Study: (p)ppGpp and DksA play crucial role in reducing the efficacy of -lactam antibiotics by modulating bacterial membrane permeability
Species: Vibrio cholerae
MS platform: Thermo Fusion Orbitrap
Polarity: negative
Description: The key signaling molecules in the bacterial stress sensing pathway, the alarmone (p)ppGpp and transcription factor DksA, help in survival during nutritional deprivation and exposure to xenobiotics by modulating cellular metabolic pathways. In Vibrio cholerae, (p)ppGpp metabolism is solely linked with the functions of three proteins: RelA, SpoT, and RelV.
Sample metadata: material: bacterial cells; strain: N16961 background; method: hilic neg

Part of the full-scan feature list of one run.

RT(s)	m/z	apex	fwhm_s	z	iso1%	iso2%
369	726.213	2.4e4	7	-	-	-
369	289.104	2.3e4	9	-	-	-
369	326.980	2.0e4	14	-	-	-
369	571.129	1.7e4	7	-	-	-
369	367.149	1.4e4	7	-	-	-
369	194.937	1.3e4	11	-	-	-
369	459.684	1.3e4	7	-	-	-
369	196.976	1.1e4	9	-	-	-
369	463.097	9.7e3	11	-	-	-
369	110.985	8.4e3	12	-	-	-
369	330.061	7.7e3	18	-	-	-
369	394.946	6.3e3	7	-	-	-
369	349.107	5.9e3	7	-	-	-
369	212.981	5.6e3	18	-	-	-
370	482.102	4.2e4	9	-	-	-
370	403.076	4.0e4	9	-	-	-
370	266.968	3.1e4	18	-	-	-
370	363.034	2.8e4	16	-	-	-
370	268.916	2.1e4	9	-	-	-
370	363.611	1.9e4	7	-	-	-
370	405.092	1.8e4	11	-	-	-
370	356.990	1.7e4	12	-	-	-
370	287.017	1.6e4	9	-	-	-
370	560.145	1.6e4	7	-	-	-
370	513.123	1.5e4	7	-	-	-
370	271.034	1.4e4	11	-	-	-
370	266.958	1.3e4	9	-	-	-
370	306.939	1.3e4	21	-	-	-
370	765.101	1.2e4	9	-	-	-
370	320.110	1.2e4	12	-	-	-
370	261.073	1.2e4	9	-	-	-
370	268.974	1.1e4	7	-	-	-
370	166.975	9.6e3	23	-	-	-
370	291.103	9.5e3	11	-	-	-
370	261.002	8.8e3	7	-	-	-
370	664.269	8.6e3	7	-	-	-
370	328.937	7.3e3	16	-	-	-
370	258.986	6.2e3	9	-	-	-
370	493.108	6.1e3	7	-	-	-
370	588.075	6.0e3	14	-	-	-
370	242.991	5.6e3	14	-	-	-
372	324.973	4.8e4	7	-	-	-
372	268.984	3.8e4	14	-	-	-
372	603.661	3.8e4	7	2	45	-
372	343.020	3.3e4	7	-	-	-
372	442.052	3.2e4	9	-	-	-
372	384.995	2.9e4	11	-	-	-
372	459.031	2.6e4	11	-	-	-
372	470.047	2.0e4	9	-	-	-
372	329.031	1.9e4	9	-	-	-
372	308.978	1.9e4	11	-	-	-
372	244.939	1.5e4	7	-	-	-
372	375.116	1.5e4	9	-	-	-
372	310.994	1.5e4	7	-	-	-
372	466.977	1.5e4	14	-	-	-
372	638.031	1.4e4	7	-	-	-
372	483.042	1.4e4	9	-	-	-
372	153.991	1.4e4	9	-	-	-
372	270.932	1.2e4	9	-	-	-
372	530.068	1.2e4	12	-	-	-
372	472.063	1.1e4	11	-	-	-
372	372.616	1.1e4	9	-	-	-
372	411.021	9.7e3	20	-	-	-
372	304.924	9.2e3	16	-	-	-
372	319.014	8.6e3	9	-	-	-
372	311.015	7.7e3	7	-	-	-
372	436.966	7.7e3	11	-	-	-
372	283.105	7.5e3	11	-	-	-
372	246.017	7.2e3	28	-	-	-
372	351.000	6.5e3	14	-	-	-
374	431.036	4.9e4	11	-	-	-
374	347.040	2.4e4	18	-	-	-
374	398.026	2.4e4	20	-	-	-
374	358.055	2.2e4	11	-	-	-
374	330.605	2.0e4	11	-	-	-
374	560.079	1.7e4	11	-	-	-
374	231.016	1.6e4	18	-	-	-
374	136.964	1.5e4	20	-	-	-
374	302.945	1.4e4	11	-	-	-
374	468.992	1.3e4	7	-	-	-
374	604.070	1.2e4	9	-	-	-
374	573.074	9.4e3	7	-	-	-
374	310.958	9.0e3	12	-	-	-
374	288.997	9.0e3	12	-	-	-
374	273.002	7.9e3	14	-	-	-
374	564.954	7.8e3	7	-	-	-
374	171.077	7.4e3	16	-	-	-
374	402.995	5.9e3	14	-	-	-
374	166.023	5.6e3	28	-	-	-
376	557.008	4.2e4	11	-	-	-
376	415.005	3.3e4	14	-	-	-
376	296.978	2.8e4	16	-	-	-
376	201.088	2.7e4	9	-	-	-
376	164.039	2.6e4	11	-	-	-
376	334.952	2.2e4	11	-	-	-
376	526.998	1.6e4	11	-	-	-
376	364.945	1.6e4	18	-	-	-
376	468.888	1.5e4	21	-	-	-
376	341.026	1.5e4	14	-	-	-
376	342.984	1.4e4	18	-	-	-
376	229.083	1.4e4	11	-	-	-
376	692.941	1.3e4	12	-	-	-
376	214.012	1.3e4	7	-	-	-
376	169.877	1.3e4	21	-	-	-
376	316.981	1.0e4	11	-	-	-
376	203.067	9.6e3	16	-	-	-
376	430.932	9.3e3	11	-	-	-
376	358.998	8.0e3	9	-	-	-
376	274.034	6.8e3	7	-	-	-
376	267.074	6.7e3	34	-	-	-
377	654.986	1.8e4	11	-	-	-
377	127.051	1.8e4	9	-	-	-
377	243.039	1.4e4	7	-	-	-
377	228.028	1.1e4	18	-	-	-
377	241.012	9.1e3	18	-	-	-
377	470.885	8.8e3	14	-	-	-
377	435.982	7.5e3	14	-	-	-
377	790.918	6.4e3	12	-	-	-
377	424.966	6.1e3	16	-	-	-
379	362.051	4.2e4	18	1	15	-
379	601.139	4.1e4	9	-	-	-
379	497.092	3.2e4	7	-	-	-
379	221.067	2.8e4	9	-	-	-
379	475.131	2.7e4	11	-	-	-
379	387.115	2.6e4	9	-	-	-
379	387.010	2.2e4	12	-	-	-
379	404.105	2.1e4	11	-	-	-
379	369.000	1.7e4	14	-	-	-
379	114.020	1.4e4	25	-	-	-
379	431.104	1.2e4	7	-	-	-
379	499.107	1.2e4	7	-	-	-
379	599.019	1.1e4	7	-	-	-
379	187.109	9.1e3	9	-	-	-
379	202.012	9.0e3	7	-	-	-
379	319.044	8.8e3	9	-	-	-
379	514.914	8.7e3	16	-	-	-
379	420.022	8.7e3	9	-	-	-
379	462.922	8.3e3	9	-	-	-
379	229.023	8.1e3	9	-	-	-
379	312.172	5.2e3	44	-	-	-
379	171.874	5.0e3	11	-	-	-
381	179.056	4.2e4	9	-	-	-
381	492.932	4.1e4	16	-	-	-
381	113.035	2.7e4	11	-	-	-
381	537.063	2.1e4	7	-	-	-
381	454.977	2.0e4	14	-	-	-
381	236.957	2.0e4	16	-	-	-
381	252.952	1.4e4	11	-	-	-
381	266.071	1.2e4	9	-	-	-
381	549.063	1.2e4	12	-	-	-
381	254.900	1.1e4	9	-	-	-
381	180.088	1.1e4	20	-	-	-
381	393.044	1.1e4	14	-	-	-
381	358.948	1.0e4	9	-	-	-
381	476.958	9.0e3	14	-	-	-
381	143.035	8.3e3	25	-	-	-
381	764.798	7.0e3	14	-	-	-
381	496.061	6.6e3	7	-	-	-
381	184.986	5.8e3	21	-	-	-
381	354.984	5.7e3	21	-	-	-
383	291.084	3.7e4	9	-	-	-
383	467.060	3.4e4	7	-	-	-
383	610.012	3.3e4	9	-	-	-
383	512.034	3.3e4	9	-	-	-
383	292.924	3.0e4	25	-	-	-
383	296.052	2.3e4	9	-	-	-
383	196.895	2.3e4	9	-	-	-
383	565.038	1.9e4	7	-	-	-
383	572.056	1.8e4	7	-	-	-
383	590.910	1.7e4	14	-	-	-
383	152.996	1.6e4	9	-	-	-
383	215.046	1.6e4	9	-	-	-
383	378.981	1.5e4	20	-	-	-
383	745.945	1.5e4	7	-	-	-
383	707.988	1.4e4	7	-	-	-
383	98.974	1.4e4	20	-	-	-
383	647.968	1.3e4	7	-	-	-
383	507.979	1.0e4	7	-	-	-
383	805.965	9.4e3	7	-	-	-
383	258.183	7.7e3	12	-	-	-
383	783.900	7.6e3	9	-	-	-
383	234.158	6.9e3	64	-	-	-
383	587.019	6.4e3	12	-	-	-
383	779.845	5.8e3	7	-	-	-
383	155.071	5.1e3	16	-	-	-
385	174.088	4.0e4	9	-	-	-
385	287.981	3.6e4	11	-	-	-
385	485.914	3.1e4	9	-	-	-
385	131.082	2.5e4	9	-	-	-
385	334.008	2.2e4	9	-	-	-
385	258.039	2.2e4	14	-	-	-
385	583.891	2.1e4	9	-	-	-
385	545.936	1.9e4	9	-	-	-
385	423.914	1.8e4	11	-	-	-
385	628.865	1.8e4	12	-	-	-
385	410.003	1.8e4	9	-	-	-
385	140.012	1.6e4	9	-	-	-
385	431.985	1.4e4	9	-	-	-
385	174.947	1.4e4	21	-	-	-
385	169.877	1.4e4	14	-	-	-
